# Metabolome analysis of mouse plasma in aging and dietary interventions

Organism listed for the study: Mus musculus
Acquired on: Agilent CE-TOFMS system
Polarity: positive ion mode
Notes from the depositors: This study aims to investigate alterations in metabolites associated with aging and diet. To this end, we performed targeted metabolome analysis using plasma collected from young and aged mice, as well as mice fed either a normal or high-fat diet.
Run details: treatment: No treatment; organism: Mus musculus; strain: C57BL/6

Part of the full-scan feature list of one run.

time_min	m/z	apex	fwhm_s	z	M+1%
35.45	163.063	1.5e4	23	-	-
35.50	383.119	6.8e4	19	1	13
35.50	203.054	4.9e4	27	-	-
35.50	198.098	1.6e4	23	-	-
35.61	150.068	1.9e4	5	-	-
35.64	150.064	1.8e4	8	-	-
35.71	65.327	5.7e4	29	-	-
35.77	65.372	4.4e4	9	-	-
35.81	149.011	1.7e4	5	-	-
35.89	65.327	5.8e4	10	-	-
35.95	149.011	2.1e4	9	-	-
36.08	65.397	3.6e4	22	-	-
36.13	149.011	2.4e4	3	-	-
36.13	167.023	2.1e4	37	-	-
36.13	151.045	1.8e4	33	1	19
36.14	181.030	4.0e4	39	-	-
36.30	149.007	1.6e4	11	-	-
36.48	91.040	2.3e4	19	-	-
36.48	200.049	1.7e4	11	2	16
36.48	295.065	1.4e4	12	-	-
36.48	309.051	1.4e4	13	-	-
36.49	113.022	1.4e5	15	-	-
36.58	193.029	1.6e4	19	-	-
36.62	149.011	1.5e4	5	-	-
36.83	149.011	2.3e4	8	-	-
36.84	65.328	5.8e4	6	-	-
36.87	65.323	5.8e4	22	-	-
36.90	65.346	4.4e4	5	-	-
36.91	149.007	2.3e4	7	-	-
36.91	167.019	1.8e4	4	-	-
36.92	65.397	3.6e4	5	-	-
37.05	149.011	2.5e4	9	-	-
37.15	65.327	5.9e4	11	-	-
37.17	65.429	3.6e4	5	-	-
37.17	129.029	1.3e4	6	-	-
37.22	65.323	5.7e4	5	-	-
37.22	65.476	2.8e4	4	-	-
37.23	149.011	2.9e4	37	-	-
37.23	167.023	2.3e4	27	-	-
37.33	65.258	8.2e4	76	-	-
37.34	65.373	4.4e4	7	-	-
37.45	65.327	5.8e4	14	-	-
37.51	65.323	5.9e4	7	-	-
37.52	149.007	2.1e4	5	-	-
37.55	65.397	3.6e4	6	-	-
37.57	65.429	3.5e4	4	-	-
37.64	167.023	2.2e4	9	-	-
37.77	65.514	2.4e4	4	-	-
37.81	149.007	2.3e4	13	-	-
37.81	65.598	1.9e4	5	-	-
37.84	167.023	2.1e4	5	-	-
37.89	167.019	2.0e4	4	-	-
37.98	167.023	2.0e4	13	-	-
37.99	65.327	5.7e4	7	-	-
37.99	65.429	3.5e4	7	-	-
38.02	65.397	3.6e4	11	-	-
38.09	65.285	6.4e4	137	-	-
38.10	65.327	5.8e4	10	-	-
38.10	65.416	3.5e4	4	-	-
38.14	167.019	1.9e4	15	-	-
38.25	66.160	1.3e4	10	-	-
38.27	149.007	2.3e4	9	-	-
38.30	65.323	5.8e4	23	-	-
38.31	149.011	2.5e4	3	-	-
38.31	66.181	1.3e4	7	-	-
38.32	167.023	2.0e4	10	-	-
38.41	65.327	5.8e4	6	-	-
38.43	149.007	2.3e4	4	-	-
38.55	65.258	8.2e4	137	-	-
38.65	65.327	5.8e4	7	-	-
38.65	129.033	1.3e4	15	-	-
38.69	149.007	2.4e4	11	-	-
38.69	167.023	1.9e4	13	-	-
38.77	149.011	2.5e4	17	1	5
38.85	167.019	2.1e4	22	-	-
38.89	65.488	2.8e4	6	-	-
38.91	211.024	1.7e4	16	-	-
39.00	65.351	4.5e4	6	-	-
39.02	65.462	3.4e4	5	-	-
39.18	65.443	3.5e4	4	-	-
39.19	65.687	1.5e4	7	-	-
39.27	65.715	1.4e4	6	-	-
39.30	65.467	3.5e4	7	-	-
39.32	149.007	2.5e4	27	-	-
39.32	167.023	2.0e4	16	-	-
39.40	167.023	2.0e4	4	-	-
39.42	65.327	5.7e4	10	-	-
39.50	167.019	1.9e4	5	-	-
39.74	65.266	8.1e4	3	-	-
39.74	65.327	5.8e4	9	-	-
39.78	65.285	6.3e4	39	-	-
39.78	149.007	2.3e4	9	-	-
39.83	149.011	2.3e4	5	1	5
39.85	129.029	1.3e4	23	-	-
39.88	65.489	2.7e4	7	-	-
39.92	65.373	4.4e4	5	-	-
39.97	149.011	2.4e4	5	-	-
40.01	65.556	2.4e4	3	-	-
40.03	65.327	5.8e4	21	-	-
40.07	167.023	1.9e4	7	-	-
